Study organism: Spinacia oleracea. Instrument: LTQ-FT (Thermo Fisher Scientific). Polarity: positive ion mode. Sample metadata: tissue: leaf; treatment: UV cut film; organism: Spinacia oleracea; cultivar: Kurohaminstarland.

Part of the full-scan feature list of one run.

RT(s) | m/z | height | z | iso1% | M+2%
2764 | 378.030 | 8.4e3 | - | - | -
2766 | 308.001 | 2.3e4 | 1 | 16 | -
2766 | 975.548 | 1.5e4 | - | - | -
2766 | 425.229 | 1.1e4 | - | - | -
2766 | 368.535 | 8.1e3 | - | - | -
2768 | 583.416 | 2.5e4 | 1 | 48 | -
2768 | 236.184 | 1.7e4 | - | - | -
2768 | 389.113 | 1.0e4 | - | - | -
2770 | 394.880 | 1.1e4 | - | - | -
2770 | 368.556 | 9.7e3 | - | - | -
2772 | 691.019 | 1.7e4 | - | - | -
2772 | 789.731 | 1.4e4 | - | - | -
2772 | 1381.994 | 9.4e3 | - | - | -
2774 | 381.036 | 1.2e4 | - | - | -
2774 | 774.603 | 1.1e4 | 1 | 50 | -
2774 | 1021.661 | 9.2e3 | - | - | -
2774 | 968.636 | 8.6e3 | - | - | -
2776 | 309.998 | 2.0e4 | - | - | -
2776 | 788.619 | 9.3e3 | - | - | -
2776 | 1314.623 | 9.3e3 | 1 | 56 | -
2776 | 425.247 | 8.6e3 | - | - | -
2780 | 959.575 | 1.8e4 | 1 | 58 | -
2781 | 1133.747 | 3.1e4 | - | - | -
2781 | 236.184 | 2.4e4 | - | - | -
2781 | 614.238 | 1.8e4 | - | - | -
2781 | 552.814 | 1.7e4 | - | - | -
2781 | 394.870 | 1.4e4 | - | - | -
2781 | 502.559 | 1.3e4 | - | - | -
2781 | 425.242 | 1.1e4 | - | - | -
2781 | 460.680 | 1.1e4 | - | - | -
2781 | 368.546 | 8.4e3 | - | - | -
2783 | 614.248 | 1.5e4 | - | - | -
2783 | 789.742 | 1.3e4 | - | - | -
2783 | 921.367 | 1.1e4 | - | - | -
2783 | 976.551 | 8.4e3 | - | - | -
2785 | 502.573 | 1.1e4 | - | - | -
2791 | 691.050 | 1.5e4 | - | - | -
2791 | 552.843 | 1.2e4 | - | - | -
2791 | 394.891 | 9.1e3 | - | - | -
2791 | 502.587 | 9.0e3 | - | - | -
